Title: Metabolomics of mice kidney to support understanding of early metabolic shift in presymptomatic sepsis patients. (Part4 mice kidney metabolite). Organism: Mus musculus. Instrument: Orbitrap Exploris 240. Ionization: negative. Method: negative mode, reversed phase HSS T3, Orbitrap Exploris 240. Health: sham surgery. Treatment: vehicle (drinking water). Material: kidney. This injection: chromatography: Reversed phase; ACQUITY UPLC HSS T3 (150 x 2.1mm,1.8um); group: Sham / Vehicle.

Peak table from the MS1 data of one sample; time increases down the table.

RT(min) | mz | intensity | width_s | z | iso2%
9.27 | 98.939 | 3.4e5 | 69 | - | -
9.27 | 408.101 | 2.8e5 | 4 | 1 | 40
9.27 | 430.130 | 2.5e5 | 3 | - | -
9.27 | 555.408 | 1.1e5 | 3 | - | -
9.27 | 421.078 | 1.0e5 | 4 | - | -
9.27 | 423.075 | 6.1e4 | 3 | - | -
9.32 | 250.145 | 8.6e4 | 4 | - | -
9.32 | 222.950 | 7.8e4 | 31 | - | -
9.33 | 371.292 | 7.2e4 | 3 | - | -
9.34 | 485.279 | 4.6e5 | 3 | 1 | -
9.39 | 568.268 | 6.3e4 | 3 | - | -
9.40 | 361.166 | 8.1e4 | 3 | - | -
9.40 | 515.201 | 6.7e4 | 9 | - | -
9.41 | 529.306 | 2.9e5 | 4 | 1 | -
9.41 | 544.268 | 1.8e5 | 4 | 1 | -
9.41 | 675.078 | 6.8e4 | 5 | - | -
9.42 | 393.172 | 3.1e5 | 7 | 1 | -
9.42 | 471.114 | 1.2e5 | 4 | - | -
9.42 | 483.169 | 8.2e4 | 9 | - | -
9.43 | 492.195 | 2.2e5 | 10 | 1 | 39
9.43 | 502.224 | 1.1e5 | 10 | - | -
9.43 | 461.159 | 1.0e5 | 6 | - | -
9.43 | 410.162 | 1.0e5 | 7 | - | -
9.43 | 539.102 | 9.0e4 | 5 | - | -
9.43 | 529.146 | 6.9e4 | 5 | - | -
9.43 | 607.090 | 6.4e4 | 7 | - | -
9.45 | 119.908 | 4.5e5 | 21 | - | -
9.45 | 115.921 | 4.5e5 | 48 | - | -
9.45 | 116.929 | 3.4e5 | 78 | - | -
9.46 | 482.166 | 3.0e5 | 10 | - | -
9.46 | 484.163 | 1.7e5 | 9 | 1 | -
9.46 | 505.173 | 1.1e5 | 9 | - | -
9.47 | 219.952 | 1.1e5 | 8 | - | -
9.48 | 573.332 | 1.8e5 | 4 | - | -
9.48 | 223.902 | 1.2e5 | 37 | - | -
9.53 | 617.358 | 1.0e5 | 4 | - | -
9.56 | 666.060 | 6.8e4 | 12 | - | -
9.58 | 661.384 | 6.5e4 | 3 | - | -
9.61 | 462.878 | 6.8e4 | 30 | - | -
9.74 | 223.901 | 1.0e5 | 5 | - | -
9.78 | 119.908 | 5.2e5 | 25 | - | -
9.78 | 230.869 | 6.9e4 | 17 | - | -
9.80 | 223.902 | 1.2e5 | 7 | - | -
9.90 | 223.901 | 1.1e5 | 4 | - | -
9.91 | 222.950 | 9.2e4 | 38 | - | -
9.92 | 337.206 | 3.8e5 | 4 | 1 | -
9.92 | 145.942 | 6.3e4 | 90 | - | -
9.94 | 101.941 | 4.9e5 | 125 | - | -
9.94 | 176.875 | 8.8e4 | 4 | - | -
10.00 | 596.010 | 3.1e5 | 4 | 1 | 58
10.00 | 407.187 | 1.5e5 | 6 | - | -
10.00 | 619.016 | 8.1e4 | 3 | - | -
10.01 | 524.279 | 1.8e5 | 3 | 1 | -
10.01 | 223.901 | 1.2e5 | 11 | - | -
10.03 | 588.331 | 4.7e5 | 4 | 1 | 7
10.03 | 178.880 | 1.0e5 | 10 | - | -
10.04 | 632.319 | 5.9e4 | 3 | - | -
10.05 | 341.076 | 1.8e5 | 4 | 1 | -
10.06 | 500.278 | 3.9e5 | 4 | 1 | -
10.06 | 318.070 | 1.1e5 | 4 | - | -
10.06 | 299.096 | 1.1e5 | 3 | - | -
10.06 | 390.098 | 8.7e4 | 3 | - | -
10.11 | 115.921 | 4.6e5 | 24 | - | -
10.17 | 223.901 | 1.1e5 | 9 | - | -
10.19 | 511.828 | 6.7e4 | 55 | - | -
10.21 | 533.774 | 9.1e4 | 49 | - | -
10.24 | 381.232 | 2.6e5 | 4 | 1 | -
10.25 | 115.921 | 3.2e5 | 14 | - | -
10.30 | 223.901 | 1.1e5 | 12 | - | -
10.38 | 223.901 | 1.0e5 | 7 | - | -
10.44 | 425.258 | 1.5e5 | 5 | - | -
10.48 | 223.901 | 1.2e5 | 5 | - | -
10.58 | 469.284 | 1.1e5 | 4 | - | -
10.65 | 426.103 | 9.0e4 | 5 | - | -
10.65 | 428.100 | 6.8e4 | 4 | - | -
10.65 | 436.132 | 6.4e4 | 9 | - | -
10.66 | 223.901 | 1.1e5 | 9 | - | -
10.69 | 548.798 | 6.2e4 | 36 | - | -
10.74 | 115.921 | 3.0e5 | 22 | - | -
10.76 | 119.908 | 5.2e5 | 99 | - | -
10.76 | 175.962 | 6.1e4 | 48 | - | -
10.85 | 219.951 | 1.3e5 | 141 | - | -
10.88 | 223.901 | 1.1e5 | 19 | - | -
10.94 | 115.921 | 4.0e5 | 3 | - | -
11.07 | 462.878 | 7.6e4 | 60 | - | -
11.08 | 223.901 | 1.1e5 | 17 | - | -
11.08 | 566.346 | 8.1e4 | 7 | - | -
11.09 | 115.921 | 3.3e5 | 11 | - | -
11.10 | 116.929 | 2.7e5 | 42 | - | -
11.30 | 462.878 | 7.0e4 | 14 | - | -
11.33 | 223.901 | 1.1e5 | 13 | - | -
11.40 | 219.951 | 1.2e5 | 18 | - | -
11.48 | 223.901 | 1.2e5 | 6 | - | -
11.74 | 223.902 | 1.3e5 | 27 | - | -
11.75 | 680.058 | 1.3e5 | 6 | 1 | 42
11.76 | 670.029 | 1.1e5 | 5 | 1 | 56
11.77 | 115.921 | 4.3e5 | 47 | - | -
11.93 | 175.962 | 5.9e4 | 72 | - | -
11.94 | 115.921 | 4.5e5 | 39 | - | -
11.94 | 116.929 | 3.5e5 | 118 | - | -
